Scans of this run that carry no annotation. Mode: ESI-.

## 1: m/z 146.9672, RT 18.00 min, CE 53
- intense (above 25% of base peak): 61.988

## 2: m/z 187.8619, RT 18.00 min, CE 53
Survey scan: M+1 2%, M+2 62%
- intense (above 25% of base peak): 61.988, 141.869, 159.880
- faint (below 5%): 187.862

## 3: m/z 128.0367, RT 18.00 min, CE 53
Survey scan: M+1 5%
- intense (above 25% of base peak): 128.037
- moderate (5-25%): 91.992
- faint (below 5%): 74.719, 74.848, 76.914, 78.705, 98.847, 105.207, 113.607

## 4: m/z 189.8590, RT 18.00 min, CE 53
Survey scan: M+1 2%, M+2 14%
- intense (above 25% of base peak): 61.988, 143.866, 161.877
- moderate (5-25%): 91.990, 189.859
- faint (below 5%): 80.879, 88.924, 113.972, 156.087, 168.147

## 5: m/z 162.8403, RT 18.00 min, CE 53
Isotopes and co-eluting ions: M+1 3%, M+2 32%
- intense (above 25% of base peak): 162.841
- moderate (5-25%): 61.923, 61.988, 91.992, 144.883, 153.853

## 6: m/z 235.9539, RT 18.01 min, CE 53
- intense (above 25% of base peak): 61.988
- moderate (5-25%): 60.544, 63.757, 75.091, 79.519, 91.992, 97.476, 192.689, 220.387

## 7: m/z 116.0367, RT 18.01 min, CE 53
- intense (above 25% of base peak): 52.056, 55.289, 64.824, 74.641, 78.087, 83.045, 84.594, 103.778, 110.710

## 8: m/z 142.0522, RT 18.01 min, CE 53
- intense (above 25% of base peak): 52.965, 55.671, 62.503, 83.855, 88.073, 105.584

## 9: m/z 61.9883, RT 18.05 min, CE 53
- intense (above 25% of base peak): 61.988

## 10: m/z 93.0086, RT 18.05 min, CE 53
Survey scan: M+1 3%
- intense (above 25% of base peak): 62.934, 70.050, 93.010

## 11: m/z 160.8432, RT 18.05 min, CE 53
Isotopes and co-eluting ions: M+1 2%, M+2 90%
- intense (above 25% of base peak): 160.843
- moderate (5-25%): 62.031, 91.990, 94.005, 110.852

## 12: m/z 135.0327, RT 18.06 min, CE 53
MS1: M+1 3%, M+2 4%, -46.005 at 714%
- intense (above 25% of base peak): 65.015, 89.025, 92.026, 135.033
- moderate (5-25%): 66.010, 91.989, 91.994

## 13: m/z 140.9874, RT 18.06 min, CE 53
- intense (above 25% of base peak): 51.739, 58.106, 60.478, 66.680, 91.992, 97.768, 102.115

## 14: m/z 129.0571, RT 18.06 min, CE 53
- intense (above 25% of base peak): 84.944
- moderate (5-25%): 60.700, 78.341, 79.601, 95.410, 114.097

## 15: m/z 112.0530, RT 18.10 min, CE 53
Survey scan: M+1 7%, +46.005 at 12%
- intense (above 25% of base peak): 112.053
- moderate (5-25%): 56.401, 60.076, 83.519, 85.439, 90.039, 106.574

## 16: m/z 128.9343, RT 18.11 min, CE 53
- intense (above 25% of base peak): 62.353, 84.944, 91.993
- moderate (5-25%): 52.513, 54.548, 55.576, 57.643, 59.947, 65.163

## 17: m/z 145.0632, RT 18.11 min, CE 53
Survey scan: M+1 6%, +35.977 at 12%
- intense (above 25% of base peak): 51.055, 54.285, 57.545, 77.854

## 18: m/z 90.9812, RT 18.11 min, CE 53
- intense (above 25% of base peak): 54.068, 78.801, 82.576

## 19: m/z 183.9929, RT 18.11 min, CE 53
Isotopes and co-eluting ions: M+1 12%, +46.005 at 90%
- intense (above 25% of base peak): 68.996, 69.999, 113.990
- moderate (5-25%): 57.976, 91.992, 112.987

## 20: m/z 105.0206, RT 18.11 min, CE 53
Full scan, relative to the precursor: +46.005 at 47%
- intense (above 25% of base peak): 59.014
- moderate (5-25%): 56.193, 61.513, 64.288, 73.123, 81.815, 95.596, 100.011, 105.021

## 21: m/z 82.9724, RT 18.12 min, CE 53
- intense (above 25% of base peak): 53.287, 63.271, 65.049, 75.330

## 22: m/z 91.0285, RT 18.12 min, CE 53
- intense (above 25% of base peak): 55.087, 59.985, 69.905, 84.751

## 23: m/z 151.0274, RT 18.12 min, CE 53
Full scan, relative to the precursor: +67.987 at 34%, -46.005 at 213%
- intense (above 25% of base peak): 51.761, 60.650, 70.586, 75.613, 79.541, 81.760, 91.153, 91.993, 93.161, 107.059, 147.439

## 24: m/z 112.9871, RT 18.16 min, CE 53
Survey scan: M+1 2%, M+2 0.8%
- intense (above 25% of base peak): 68.996
- faint (below 5%): 112.987

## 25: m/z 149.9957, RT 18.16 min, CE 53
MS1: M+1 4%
- intense (above 25% of base peak): 72.100, 91.992, 105.854, 112.860

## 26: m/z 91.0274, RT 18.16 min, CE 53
- intense (above 25% of base peak): 52.562, 56.191

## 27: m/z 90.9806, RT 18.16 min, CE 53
- intense (above 25% of base peak): 55.553, 76.719, 77.234

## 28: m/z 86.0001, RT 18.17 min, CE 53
- intense (above 25% of base peak): 54.485, 63.072, 72.230, 86.000

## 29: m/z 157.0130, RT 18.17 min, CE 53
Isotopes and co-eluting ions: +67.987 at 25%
- intense (above 25% of base peak): 71.037, 72.052, 86.050, 89.025, 91.991, 126.965

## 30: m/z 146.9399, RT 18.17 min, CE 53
- intense (above 25% of base peak): 61.988

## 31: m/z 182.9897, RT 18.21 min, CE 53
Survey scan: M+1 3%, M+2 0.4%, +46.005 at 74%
- intense (above 25% of base peak): 68.996
- moderate (5-25%): 112.987

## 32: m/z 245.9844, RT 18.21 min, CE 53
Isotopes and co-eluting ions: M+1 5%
- intense (above 25% of base peak): 61.988
- faint (below 5%): 63.755, 78.928, 86.322, 91.991, 163.271

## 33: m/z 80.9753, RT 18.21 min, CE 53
- intense (above 25% of base peak): 56.281, 60.321, 64.452

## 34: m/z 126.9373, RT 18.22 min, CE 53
- intense (above 25% of base peak): 82.947
- moderate (5-25%): 66.170, 69.685, 84.723, 87.357, 91.351

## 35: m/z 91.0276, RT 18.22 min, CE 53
- intense (above 25% of base peak): 53.212, 82.635

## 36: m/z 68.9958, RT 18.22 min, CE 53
- intense (above 25% of base peak): 54.324, 64.842, 66.479

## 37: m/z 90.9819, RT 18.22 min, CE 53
- intense (above 25% of base peak): 50.456, 51.626, 58.328, 65.791, 71.787

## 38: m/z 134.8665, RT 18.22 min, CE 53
- intense (above 25% of base peak): 65.015, 89.025, 92.026, 134.867
- moderate (5-25%): 53.021, 66.010, 86.111, 91.991

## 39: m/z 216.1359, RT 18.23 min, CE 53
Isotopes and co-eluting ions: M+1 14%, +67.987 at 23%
- intense (above 25% of base peak): 66.940, 71.945, 91.992, 132.866, 216.137

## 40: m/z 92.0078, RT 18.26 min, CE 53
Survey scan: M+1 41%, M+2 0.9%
- intense (above 25% of base peak): 58.681, 66.556

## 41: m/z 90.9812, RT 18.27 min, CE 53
- intense (above 25% of base peak): 70.958, 78.684

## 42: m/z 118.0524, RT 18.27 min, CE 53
- intense (above 25% of base peak): 51.762, 72.009, 74.025, 91.346, 103.600, 118.052
- moderate (5-25%): 53.734

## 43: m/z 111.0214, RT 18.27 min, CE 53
- intense (above 25% of base peak): 58.968, 60.044, 70.934, 78.960, 91.992, 108.890, 111.022

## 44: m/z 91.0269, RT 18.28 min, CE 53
- intense (above 25% of base peak): 83.100, 85.660

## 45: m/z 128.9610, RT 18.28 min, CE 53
- intense (above 25% of base peak): 84.944, 91.993, 96.038
- moderate (5-25%): 94.923

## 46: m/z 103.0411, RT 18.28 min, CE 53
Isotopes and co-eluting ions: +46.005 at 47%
- intense (above 25% of base peak): 78.160, 91.992, 93.245, 96.706

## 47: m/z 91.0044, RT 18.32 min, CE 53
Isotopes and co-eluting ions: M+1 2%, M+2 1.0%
- intense (above 25% of base peak): 61.081, 78.627, 82.280

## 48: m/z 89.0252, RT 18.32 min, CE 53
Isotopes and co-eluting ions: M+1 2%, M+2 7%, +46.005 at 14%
- intense (above 25% of base peak): 89.025
- faint (below 5%): 50.052, 52.689, 53.991, 55.821

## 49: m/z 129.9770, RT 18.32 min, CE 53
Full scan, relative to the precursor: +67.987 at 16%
- intense (above 25% of base peak): 61.988
- faint (below 5%): 53.896, 55.553, 56.220, 62.784, 63.438, 84.619, 114.366, 117.072

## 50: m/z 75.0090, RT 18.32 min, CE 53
- intense (above 25% of base peak): 75.009
- moderate (5-25%): 50.950, 55.941

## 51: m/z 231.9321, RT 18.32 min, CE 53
- intense (above 25% of base peak): 61.988, 76.109, 91.991, 99.927, 130.951, 131.871, 146.840

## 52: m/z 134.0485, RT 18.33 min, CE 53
- intense (above 25% of base peak): 91.993, 107.038, 134.049
- moderate (5-25%): 91.988

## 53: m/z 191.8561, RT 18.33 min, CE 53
- intense (above 25% of base peak): 61.988, 145.864, 163.874
- moderate (5-25%): 65.946, 74.013

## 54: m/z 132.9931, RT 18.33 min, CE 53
- intense (above 25% of base peak): 68.996, 71.014, 115.005

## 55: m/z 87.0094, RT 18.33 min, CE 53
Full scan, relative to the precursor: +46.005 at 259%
- intense (above 25% of base peak): 52.138, 80.552

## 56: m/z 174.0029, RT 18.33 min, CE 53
- intense (above 25% of base peak): 61.988, 128.037
- moderate (5-25%): 63.945, 91.992, 150.071

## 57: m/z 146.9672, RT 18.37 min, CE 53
- intense (above 25% of base peak): 61.988

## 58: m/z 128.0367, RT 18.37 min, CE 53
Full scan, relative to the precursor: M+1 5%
- intense (above 25% of base peak): 128.037
- moderate (5-25%): 76.442, 78.591, 78.772, 91.645, 91.992

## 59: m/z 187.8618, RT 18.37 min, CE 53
- intense (above 25% of base peak): 61.988, 141.869, 159.880
- moderate (5-25%): 91.990
- faint (below 5%): 86.004, 90.087, 166.207, 176.881, 187.863

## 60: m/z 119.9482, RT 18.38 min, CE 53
- intense (above 25% of base peak): 61.988
- moderate (5-25%): 55.496, 64.005, 95.967

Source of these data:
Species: Mus musculus
Mass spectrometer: Thermo Q Exactive Orbitrap
Time: 4 h after injection
Treatment: intracerebroventricular leptin
Dose: 3 µg per mouse
Material: duodenum intestinal content
This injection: sample source: Intestinal content; treatment group: Leptin
Title: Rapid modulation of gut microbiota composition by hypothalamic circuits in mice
